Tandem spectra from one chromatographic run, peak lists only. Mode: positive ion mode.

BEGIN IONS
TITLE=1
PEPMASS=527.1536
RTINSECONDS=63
145.047 10
183.090 15
185.046 12
272.069 11
275.990 9
347.101 11
353.087 16
353.115 10
365.104 16
366.106 10
370.097 11
445.292 10
467.129 11
527.160 100
END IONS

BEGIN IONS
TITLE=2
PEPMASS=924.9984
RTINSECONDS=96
453.981 3
642.754 3
677.971 9
789.993 9
791.003 4
862.256 3
922.010 100
922.996 34
END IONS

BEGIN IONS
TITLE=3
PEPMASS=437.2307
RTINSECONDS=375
136.074 7
167.122 8
226.094 7
237.140 8
268.131 8
275.994 8
276.159 10
330.152 7
347.866 10
368.880 7
393.652 7
395.056 8
417.264 7
437.234 100
END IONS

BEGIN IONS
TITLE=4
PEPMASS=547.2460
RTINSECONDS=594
145.078 7
221.123 7
243.145 7
317.155 8
347.131 7
350.812 9
487.531 7
494.141 7
502.556 8
507.171 7
517.994 8
526.989 8
530.504 7
547.252 100
END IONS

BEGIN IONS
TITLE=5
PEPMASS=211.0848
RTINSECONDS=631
95.089 5
139.050 6
151.102 6
154.064 11
158.972 5
160.915 5
167.061 10
169.076 29
177.135 6
183.175 7
185.069 5
193.076 31
209.164 9
211.085 100
END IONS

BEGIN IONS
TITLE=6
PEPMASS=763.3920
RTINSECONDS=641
298.345 8
360.889 10
399.082 10
432.828 9
441.207 12
459.215 18
463.853 10
591.329 9
633.303 11
646.314 13
650.315 13
709.879 9
721.406 9
763.401 100
END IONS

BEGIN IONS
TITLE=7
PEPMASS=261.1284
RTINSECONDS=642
89.887 6
143.970 7
165.876 6
184.076 9
194.153 7
214.868 8
221.044 6
221.941 6
242.206 6
258.284 6
259.086 6
261.132 100
END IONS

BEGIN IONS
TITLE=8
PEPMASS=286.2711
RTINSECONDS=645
100.073 5
116.025 5
119.092 4
158.902 4
166.973 4
192.076 3
198.775 3
199.163 4
251.891 4
266.966 4
267.308 3
268.262 100
269.266 30
286.274 90
END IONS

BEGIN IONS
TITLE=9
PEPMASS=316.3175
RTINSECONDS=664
51.069 7
81.869 5
108.978 5
236.932 3
248.171 4
256.260 7
257.916 4
261.234 5
274.864 4
285.996 4
290.124 4
294.292 5
305.827 4
316.320 100
END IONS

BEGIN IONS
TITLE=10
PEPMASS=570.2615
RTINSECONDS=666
210.121 11
226.951 7
237.103 7
307.148 7
380.201 8
412.189 13
427.231 7
443.237 7
515.389 7
526.969 8
542.277 9
547.783 8
568.426 7
570.267 100
END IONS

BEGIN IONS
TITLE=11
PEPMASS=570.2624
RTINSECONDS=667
154.044 8
206.090 6
309.062 5
362.938 6
440.509 7
496.986 6
521.185 6
525.921 6
527.991 8
528.974 7
548.287 8
566.301 6
567.441 15
570.271 100
END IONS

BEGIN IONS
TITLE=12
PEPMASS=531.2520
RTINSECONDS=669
147.065 8
234.146 7
247.719 8
260.126 7
267.044 8
293.023 8
301.226 8
386.268 8
438.952 8
459.371 8
470.029 10
512.308 8
514.391 16
531.254 100
END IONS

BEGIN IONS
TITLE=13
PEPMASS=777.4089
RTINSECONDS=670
226.952 9
473.239 11
474.235 9
475.264 7
539.276 10
541.306 9
646.319 16
647.330 15
663.065 7
664.334 27
665.336 13
752.994 7
775.509 8
777.405 100
END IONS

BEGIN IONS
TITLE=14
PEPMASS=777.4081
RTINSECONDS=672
385.801 2
429.214 4
457.236 3
473.233 13
604.756 3
618.326 3
620.336 4
646.319 15
647.322 10
664.327 13
665.331 5
665.425 3
749.425 3
777.417 100
END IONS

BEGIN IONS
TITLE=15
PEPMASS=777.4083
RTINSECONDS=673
429.211 2
455.225 2
473.234 12
474.236 6
539.276 3
618.326 4
620.304 2
646.316 14
647.322 3
664.329 8
665.338 6
666.338 2
733.389 2
777.414 100
END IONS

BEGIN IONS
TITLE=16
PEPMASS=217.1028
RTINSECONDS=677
46.051 6
78.874 4
96.118 5
121.103 5
128.947 4
147.048 6
156.990 5
176.970 10
188.058 6
214.083 5
217.102 100
END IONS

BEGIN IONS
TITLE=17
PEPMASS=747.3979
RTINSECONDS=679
331.194 7
353.733 6
379.169 6
473.236 19
474.243 7
509.266 11
541.721 6
566.058 6
574.304 7
616.310 17
634.313 14
635.340 7
703.383 7
747.402 100
END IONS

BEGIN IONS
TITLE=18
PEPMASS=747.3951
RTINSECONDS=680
237.125 4
372.137 5
473.242 18
474.223 9
544.295 5
549.914 5
588.310 6
616.300 17
617.311 7
631.011 6
633.338 5
634.318 5
703.358 7
747.406 100
END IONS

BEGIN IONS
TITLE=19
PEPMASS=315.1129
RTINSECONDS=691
100.077 37
106.089 23
156.049 21
165.131 22
168.137 22
213.046 21
226.055 21
239.084 24
269.112 22
296.289 41
297.103 70
299.165 35
299.208 22
315.116 100
END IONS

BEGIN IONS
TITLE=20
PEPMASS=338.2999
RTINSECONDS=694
48.997 4
93.101 4
163.112 5
184.116 4
218.880 4
249.782 4
260.180 4
266.907 5
279.131 4
280.129 4
314.040 4
316.068 4
323.142 5
338.303 100
END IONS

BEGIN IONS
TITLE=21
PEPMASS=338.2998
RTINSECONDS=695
159.070 4
182.099 4
192.918 5
200.110 6
273.730 4
280.052 4
280.082 5
294.326 5
297.111 4
299.046 4
309.997 4
323.159 5
336.285 5
338.302 100
END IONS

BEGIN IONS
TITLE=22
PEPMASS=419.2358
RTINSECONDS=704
219.974 5
252.877 6
285.885 6
318.102 7
334.212 7
360.251 6
361.177 7
411.240 6
419.239 100
END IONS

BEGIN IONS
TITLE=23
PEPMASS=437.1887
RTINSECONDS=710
155.064 7
279.240 6
288.928 7
306.349 5
312.764 5
339.013 7
350.890 6
378.809 6
395.111 5
395.716 7
421.359 10
422.120 6
435.268 5
437.194 100
END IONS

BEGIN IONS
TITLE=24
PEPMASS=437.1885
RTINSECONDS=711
76.019 8
142.175 6
204.111 8
213.891 6
231.001 7
277.043 6
295.081 6
297.242 7
301.848 8
326.136 7
337.831 8
383.310 10
430.074 7
437.192 100
END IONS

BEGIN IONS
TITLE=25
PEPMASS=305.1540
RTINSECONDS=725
119.155 8
135.117 8
157.085 7
165.105 7
172.867 13
255.177 9
262.072 8
268.914 7
271.886 7
282.867 7
288.174 7
289.216 8
303.201 10
305.157 100
END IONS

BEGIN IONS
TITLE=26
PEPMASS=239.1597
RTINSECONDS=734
55.935 7
77.996 6
111.041 13
113.048 6
126.032 7
139.986 5
158.057 7
161.173 8
173.087 6
197.999 6
213.918 5
223.926 6
239.160 100
END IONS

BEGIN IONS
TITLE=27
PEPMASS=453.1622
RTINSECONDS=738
95.083 3
121.103 4
173.024 3
187.123 3
280.263 6
311.258 100
312.260 37
313.266 5
END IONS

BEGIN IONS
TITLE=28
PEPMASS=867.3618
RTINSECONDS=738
311.256 10
312.257 4
452.279 6
453.169 100
453.284 8
454.171 21
455.164 14
END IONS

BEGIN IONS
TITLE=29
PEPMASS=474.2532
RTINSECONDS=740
64.084 6
137.128 6
149.133 8
159.826 6
164.007 13
185.068 6
311.254 19
311.288 6
312.245 9
354.374 6
415.212 7
431.221 43
432.226 13
474.259 100
END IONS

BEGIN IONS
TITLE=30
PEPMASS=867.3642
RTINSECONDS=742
311.258 11
452.279 8
453.167 100
453.279 5
454.170 38
455.167 12
456.165 5
END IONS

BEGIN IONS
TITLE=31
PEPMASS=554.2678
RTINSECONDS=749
139.111 5
187.974 5
215.942 6
227.953 6
235.821 6
290.110 6
332.093 5
353.228 6
380.096 6
396.204 5
438.352 6
469.683 6
511.470 7
554.273 100
END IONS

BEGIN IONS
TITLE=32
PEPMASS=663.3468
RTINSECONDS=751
265.965 5
288.921 4
294.216 4
313.208 4
367.013 4
435.178 4
437.181 3
569.848 3
571.308 4
575.206 3
649.665 3
659.508 3
660.828 4
663.351 100
END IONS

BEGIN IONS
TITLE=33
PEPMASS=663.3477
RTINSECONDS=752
319.168 2
340.304 2
355.671 2
420.963 3
475.520 3
505.890 2
513.799 3
533.474 2
561.201 2
580.608 2
622.277 3
628.823 2
661.362 3
663.356 100
END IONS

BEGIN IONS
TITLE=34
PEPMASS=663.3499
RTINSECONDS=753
162.074 3
339.292 3
427.745 3
501.303 4
519.890 3
545.968 3
564.190 3
566.054 3
571.315 4
632.267 3
656.263 3
659.392 3
660.349 4
663.357 100
END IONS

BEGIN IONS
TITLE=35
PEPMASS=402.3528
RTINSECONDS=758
124.949 5
128.146 5
146.120 5
162.071 5
181.090 5
212.998 6
254.938 5
271.036 6
283.264 45
284.259 14
285.276 10
310.157 9
399.326 8
402.355 100
END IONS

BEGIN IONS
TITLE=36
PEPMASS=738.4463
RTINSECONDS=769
83.030 11
91.034 11
170.086 8
221.921 8
304.117 9
323.185 8
325.171 10
368.086 9
437.192 100
438.196 30
597.219 8
601.048 8
604.802 8
660.722 8
END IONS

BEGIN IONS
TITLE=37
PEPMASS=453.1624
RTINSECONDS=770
188.927 6
205.895 5
237.148 5
276.129 7
296.121 6
311.266 10
312.265 7
373.301 6
383.301 7
384.314 5
401.886 5
435.361 5
451.285 5
453.165 100
END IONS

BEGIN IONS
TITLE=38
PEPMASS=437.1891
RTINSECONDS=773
251.808 3
303.119 7
320.859 3
323.145 3
346.108 4
365.855 3
377.717 3
396.862 3
401.175 3
419.368 3
420.367 3
434.315 3
434.709 3
437.192 100
END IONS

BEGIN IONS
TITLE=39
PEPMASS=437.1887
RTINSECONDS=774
141.034 4
185.889 5
275.858 5
303.126 6
339.776 5
342.070 5
352.911 5
366.827 5
370.933 6
381.122 8
384.307 5
420.188 4
423.348 5
437.194 100
END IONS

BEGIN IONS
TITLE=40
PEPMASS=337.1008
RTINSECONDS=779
112.131 5
125.026 5
136.076 5
153.070 5
179.177 5
181.002 5
182.080 14
196.111 22
197.115 9
239.157 10
273.871 6
315.137 5
335.143 7
337.104 100
END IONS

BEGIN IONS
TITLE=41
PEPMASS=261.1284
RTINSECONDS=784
122.888 8
125.138 8
140.047 8
188.927 8
189.941 8
194.943 7
205.073 8
211.945 8
212.947 7
213.036 8
213.956 10
220.024 8
227.115 8
261.131 100
END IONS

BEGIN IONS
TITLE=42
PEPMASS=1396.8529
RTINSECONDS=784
325.273 100
326.159 4
326.277 25
327.278 9
466.054 5
466.291 50
467.294 15
477.132 4
819.471 4
931.575 34
931.680 7
932.579 17
933.588 7
1396.857 9
END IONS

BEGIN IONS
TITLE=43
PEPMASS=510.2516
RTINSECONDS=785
141.078 8
142.953 8
167.977 29
176.999 10
185.993 12
260.035 8
317.942 12
325.274 15
326.292 9
449.200 15
467.216 10
484.021 9
507.384 14
510.256 100
END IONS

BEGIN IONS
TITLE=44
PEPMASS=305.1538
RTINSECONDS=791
83.985 8
102.006 6
162.901 6
226.819 7
227.185 5
242.159 7
253.242 6
253.923 7
255.304 6
261.051 6
261.215 7
263.905 7
303.139 26
305.156 100
END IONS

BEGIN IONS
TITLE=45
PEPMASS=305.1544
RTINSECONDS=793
133.983 6
218.918 7
233.191 6
235.876 7
237.870 9
238.887 7
239.170 7
240.922 6
245.229 7
245.901 8
249.178 7
294.722 7
303.140 58
305.157 100
END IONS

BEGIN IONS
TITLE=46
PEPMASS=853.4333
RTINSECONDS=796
365.220 6
371.155 5
488.280 6
511.259 6
567.239 6
615.573 6
638.780 6
669.602 7
779.456 7
808.017 7
833.738 8
842.594 6
845.347 6
853.440 100
END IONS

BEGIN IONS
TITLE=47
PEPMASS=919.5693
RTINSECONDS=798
313.274 100
325.268 36
454.294 29
456.309 17
466.287 57
470.202 15
488.270 25
511.470 16
615.213 14
677.965 14
789.970 21
790.012 26
853.437 16
919.574 24
END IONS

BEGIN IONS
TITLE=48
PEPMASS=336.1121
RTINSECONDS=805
142.083 9
170.060 9
185.797 9
214.037 11
224.916 9
251.152 10
264.063 9
265.063 9
266.079 11
267.073 12
268.086 9
308.124 14
328.397 9
336.115 100
END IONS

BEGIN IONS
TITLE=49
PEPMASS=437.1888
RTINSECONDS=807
155.126 6
170.122 8
184.884 7
252.876 5
259.093 7
287.172 5
303.114 7
339.215 5
373.806 5
374.237 5
385.197 7
398.490 5
421.364 21
437.194 100
END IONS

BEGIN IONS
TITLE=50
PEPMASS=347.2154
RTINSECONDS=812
146.103 3
199.162 2
208.203 3
221.141 3
248.270 4
253.722 3
265.261 2
286.039 3
318.173 3
331.042 3
332.873 2
336.653 6
345.179 3
347.219 100
END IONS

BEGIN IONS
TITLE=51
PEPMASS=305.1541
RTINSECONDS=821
141.135 8
151.804 7
181.908 6
194.083 5
258.942 7
263.904 7
274.893 7
278.971 8
285.222 6
287.823 7
291.029 7
302.228 6
303.187 6
305.156 100
END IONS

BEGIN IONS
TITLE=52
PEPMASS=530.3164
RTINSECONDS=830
97.103 9
135.117 9
139.128 9
149.126 8
195.007 8
206.052 13
252.776 8
325.274 37
326.271 9
371.799 9
445.232 100
446.230 18
447.234 12
530.322 70
END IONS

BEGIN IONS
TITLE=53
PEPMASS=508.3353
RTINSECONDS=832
107.084 3
325.273 100
326.275 27
327.278 5
508.340 10
END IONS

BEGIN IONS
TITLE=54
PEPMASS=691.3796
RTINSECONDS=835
256.935 5
347.224 5
356.314 5
362.912 6
410.865 5
466.971 6
479.209 7
486.447 5
646.288 5
650.119 5
651.485 5
657.457 5
687.785 5
691.386 100
END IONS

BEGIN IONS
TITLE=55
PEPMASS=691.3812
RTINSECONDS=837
120.963 7
199.087 11
420.486 7
429.888 7
473.288 7
529.341 6
551.513 6
593.751 7
610.689 7
634.712 7
641.802 6
646.464 7
651.481 6
691.388 100
END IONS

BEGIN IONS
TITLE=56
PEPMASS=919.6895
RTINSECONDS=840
141.052 73
197.077 70
251.133 61
297.159 69
381.331 63
474.670 66
491.794 69
504.686 64
552.783 64
682.617 73
783.406 63
789.983 100
882.768 74
909.922 63
END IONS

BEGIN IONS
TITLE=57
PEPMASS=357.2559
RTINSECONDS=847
56.968 6
105.938 5
149.066 8
207.114 6
258.895 7
314.665 6
315.152 7
337.893 8
342.080 6
354.426 6
355.146 7
355.195 5
355.266 7
357.260 100
END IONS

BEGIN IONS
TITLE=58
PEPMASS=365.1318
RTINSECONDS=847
158.970 10
192.962 8
221.212 7
226.954 13
269.212 16
284.161 7
293.691 9
298.121 8
327.197 8
340.206 8
350.313 7
363.230 7
365.136 100
END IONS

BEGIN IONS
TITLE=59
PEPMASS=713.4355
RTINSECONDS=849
268.888 7
365.123 11
463.266 7
501.816 7
555.394 7
563.396 7
571.409 7
573.523 7
575.169 7
575.497 10
598.362 8
667.677 8
709.513 7
713.443 100
END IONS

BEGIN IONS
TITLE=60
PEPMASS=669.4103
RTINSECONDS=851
175.945 4
177.130 6
219.953 5
303.243 4
315.159 4
322.269 5
425.152 4
430.916 5
452.381 4
468.796 4
509.281 4
574.167 4
597.331 5
669.418 100
END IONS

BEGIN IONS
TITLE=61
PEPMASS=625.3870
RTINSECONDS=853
155.066 6
175.130 6
205.096 6
242.162 8
253.095 7
265.949 6
267.031 6
391.201 6
536.001 6
542.323 6
553.284 7
567.343 7
622.163 6
625.390 100
END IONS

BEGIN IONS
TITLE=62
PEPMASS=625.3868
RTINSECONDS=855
199.084 4
218.244 5
299.277 5
345.183 5
351.166 5
362.903 5
375.204 5
399.909 5
485.270 5
536.305 5
577.146 5
583.042 5
616.408 7
625.390 100
END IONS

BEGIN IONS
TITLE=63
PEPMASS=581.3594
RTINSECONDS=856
172.127 5
214.130 5
215.089 5
219.136 6
226.951 4
243.123 4
253.099 4
284.211 4
286.147 4
339.281 4
349.248 4
376.113 4
417.259 5
581.366 100
END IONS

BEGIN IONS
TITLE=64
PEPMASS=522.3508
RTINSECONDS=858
100.109 18
105.071 10
107.101 9
184.071 25
198.090 15
249.996 9
325.273 100
326.273 16
327.288 10
353.304 21
434.233 11
435.235 14
520.331 9
522.352 50
END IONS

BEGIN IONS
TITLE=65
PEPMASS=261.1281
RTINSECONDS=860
96.029 5
150.960 3
174.199 3
177.190 5
186.846 3
191.095 3
201.950 3
209.198 3
214.937 4
214.960 3
215.197 3
226.902 3
255.244 3
261.130 100
END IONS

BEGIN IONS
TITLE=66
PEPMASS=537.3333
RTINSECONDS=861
187.142 6
205.113 5
210.029 9
226.962 5
263.160 6
268.330 6
415.257 6
462.430 5
466.063 5
483.728 5
504.280 7
509.774 5
535.711 7
537.336 100
END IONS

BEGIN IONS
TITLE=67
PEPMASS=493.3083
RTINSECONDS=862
142.059 8
156.072 8
201.108 8
244.118 8
250.046 8
276.285 8
289.816 11
353.304 11
355.296 9
367.296 9
421.225 9
429.711 8
436.251 8
493.315 100
END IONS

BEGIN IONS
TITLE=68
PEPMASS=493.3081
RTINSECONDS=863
133.100 6
155.074 7
156.134 7
177.050 7
195.167 8
199.098 7
232.842 7
261.138 8
269.891 7
278.918 8
353.301 11
383.305 7
476.420 7
493.313 100
END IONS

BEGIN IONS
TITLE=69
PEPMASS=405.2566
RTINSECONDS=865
121.103 7
129.989 8
152.011 6
265.174 9
268.960 6
283.266 7
293.136 6
297.153 10
310.927 6
372.380 7
381.118 9
387.231 7
403.269 12
405.259 100
END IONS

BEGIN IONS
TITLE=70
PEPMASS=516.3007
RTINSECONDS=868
120.966 8
121.101 5
164.008 13
321.245 6
325.820 6
353.302 16
354.311 9
369.064 7
421.227 6
455.238 6
473.261 12
474.840 6
487.039 6
516.303 100
END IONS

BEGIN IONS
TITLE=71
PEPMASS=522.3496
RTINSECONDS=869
104.113 10
121.103 8
135.117 7
149.130 14
248.246 11
270.202 8
320.863 13
339.289 100
340.294 30
341.299 8
452.957 8
481.315 8
519.299 8
522.352 27
END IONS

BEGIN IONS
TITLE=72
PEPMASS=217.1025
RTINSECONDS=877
80.937 5
93.922 6
160.980 6
163.106 6
176.970 5
192.871 5
208.821 6
213.824 6
217.105 100
END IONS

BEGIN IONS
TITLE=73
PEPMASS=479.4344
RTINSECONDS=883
103.056 11
125.091 10
166.094 8
225.141 9
238.897 9
253.936 9
321.324 22
421.364 24
441.295 8
461.430 41
462.429 13
463.423 10
465.325 8
479.435 100
END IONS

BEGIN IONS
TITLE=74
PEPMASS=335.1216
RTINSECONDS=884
128.954 5
131.142 7
207.140 5
216.867 7
239.167 5
270.873 5
273.180 5
274.172 5
293.203 6
300.111 7
307.821 6
320.303 5
333.201 5
335.123 100
END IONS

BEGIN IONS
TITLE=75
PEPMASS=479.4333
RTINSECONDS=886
169.145 8
225.136 15
286.898 8
321.331 28
322.334 11
339.275 12
386.087 9
421.352 12
422.364 15
423.369 12
446.284 8
461.422 30
476.317 13
479.433 100
END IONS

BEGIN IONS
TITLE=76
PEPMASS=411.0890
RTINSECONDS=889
116.906 5
221.989 6
223.060 4
232.158 6
242.066 5
250.178 5
251.824 6
257.168 6
345.283 5
362.695 5
393.321 7
395.271 4
409.180 5
411.095 100
END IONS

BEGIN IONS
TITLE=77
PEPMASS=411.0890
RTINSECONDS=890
105.047 2
181.154 2
243.875 2
250.947 2
254.205 2
255.009 2
257.938 2
302.069 2
303.233 2
338.805 2
342.917 2
379.662 2
395.291 2
411.094 100
END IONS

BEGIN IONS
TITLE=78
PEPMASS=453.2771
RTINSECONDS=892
133.089 7
140.010 6
140.146 4
173.077 18
194.061 4
256.977 4
257.136 4
280.873 4
396.026 4
406.692 4
413.249 4
422.124 4
435.482 4
453.280 100
END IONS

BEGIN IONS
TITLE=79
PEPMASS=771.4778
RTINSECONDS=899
226.949 6
292.969 7
299.253 6
351.197 6
362.927 6
449.381 6
479.344 6
513.864 7
530.775 8
589.530 6
648.004 6
765.771 6
769.068 6
771.488 100
END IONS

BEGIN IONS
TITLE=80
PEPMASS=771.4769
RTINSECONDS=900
175.125 9
184.068 9
226.954 9
275.237 8
341.209 8
354.213 11
354.895 8
430.907 8
604.693 8
623.137 9
635.891 9
682.826 11
710.950 10
771.480 100
END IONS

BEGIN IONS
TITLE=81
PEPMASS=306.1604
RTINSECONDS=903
69.901 22
77.069 20
138.083 25
142.926 26
149.020 67
163.183 21
178.970 22
240.166 22
247.071 21
251.240 24
258.885 22
261.189 26
285.861 22
306.163 100
END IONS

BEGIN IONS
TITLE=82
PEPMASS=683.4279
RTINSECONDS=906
78.999 4
184.110 4
202.936 3
215.089 3
232.101 3
286.144 3
292.247 4
331.175 6
365.228 4
467.780 3
501.099 3
567.899 4
627.378 3
683.435 100
END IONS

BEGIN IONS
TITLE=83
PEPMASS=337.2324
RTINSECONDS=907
95.050 3
176.833 2
212.140 3
213.118 3
234.280 2
237.104 2
245.304 3
287.813 2
313.832 2
319.229 3
324.360 2
334.871 3
335.190 3
337.234 100
END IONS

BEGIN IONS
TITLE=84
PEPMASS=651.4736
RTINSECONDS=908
200.956 8
337.234 100
337.290 7
338.237 39
339.229 7
359.862 6
396.222 7
439.228 8
439.938 7
449.727 6
496.755 7
624.853 6
642.680 6
649.883 13
END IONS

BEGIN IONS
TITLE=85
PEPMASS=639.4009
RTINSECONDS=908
130.989 2
199.095 2
208.097 2
227.130 2
243.161 2
254.132 2
379.929 3
481.433 2
492.302 2
553.299 2
572.327 3
611.137 2
624.300 2
639.409 100
END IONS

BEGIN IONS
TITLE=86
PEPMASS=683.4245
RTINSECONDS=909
170.086 6
251.061 6
254.075 6
270.915 5
283.256 6
366.911 6
371.142 5
411.821 5
421.217 7
435.228 6
613.289 5
679.473 7
681.568 6
683.430 100
END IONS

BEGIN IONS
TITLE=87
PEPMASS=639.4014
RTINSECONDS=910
155.069 2
227.117 2
260.132 2
371.170 2
393.684 2
396.275 2
482.437 2
496.413 2
519.300 2
552.044 2
610.428 2
619.499 2
624.946 2
639.406 100
END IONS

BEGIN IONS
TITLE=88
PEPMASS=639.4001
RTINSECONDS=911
185.041 3
256.208 3
284.265 3
302.225 2
303.267 3
359.208 3
374.217 3
419.250 3
497.376 4
521.052 3
553.302 4
584.263 2
635.448 4
639.407 100
END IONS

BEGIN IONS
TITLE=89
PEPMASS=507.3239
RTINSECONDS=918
127.030 2
155.071 1
218.921 1
243.124 2
263.775 1
356.738 1
381.187 2
421.215 5
422.206 2
428.280 1
435.225 2
465.006 1
469.324 2
507.327 100
END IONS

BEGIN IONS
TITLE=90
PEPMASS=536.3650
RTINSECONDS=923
104.113 5
107.095 6
233.978 5
258.116 5
272.927 6
294.121 6
352.705 6
353.305 100
354.309 28
355.308 7
491.715 5
518.351 6
533.819 5
536.370 16
END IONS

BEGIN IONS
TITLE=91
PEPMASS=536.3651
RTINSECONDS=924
101.125 4
114.920 5
135.116 4
150.134 4
185.077 5
265.965 5
303.101 4
353.304 100
354.309 27
419.874 5
519.482 5
533.291 4
534.004 4
536.372 20
END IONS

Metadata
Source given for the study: Microbial and fungal isolates from lichen
MS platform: maXis
Preparation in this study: Agar plugs extracted with 4:1 ethyl acetate-methanol plus 0.1% TFA, sonicated, dried, resuspended in acetonitrile; UHPLC Kinetex C18 with water/acetonitrile formic acid gradient, maXis Q-TOF, ESI positive, data-dependent MS/MS.
Study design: Microbial isolates (bacteria, fungi, cyanobacteria) were cultured from a Peltigera hymenina lichen on different agar media and extracted for LC-MS/MS. The data were co-networked with lichen scrape spectra to assign molecules to producer microbes.
Material: agar culture extract
Data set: Lichen isolates
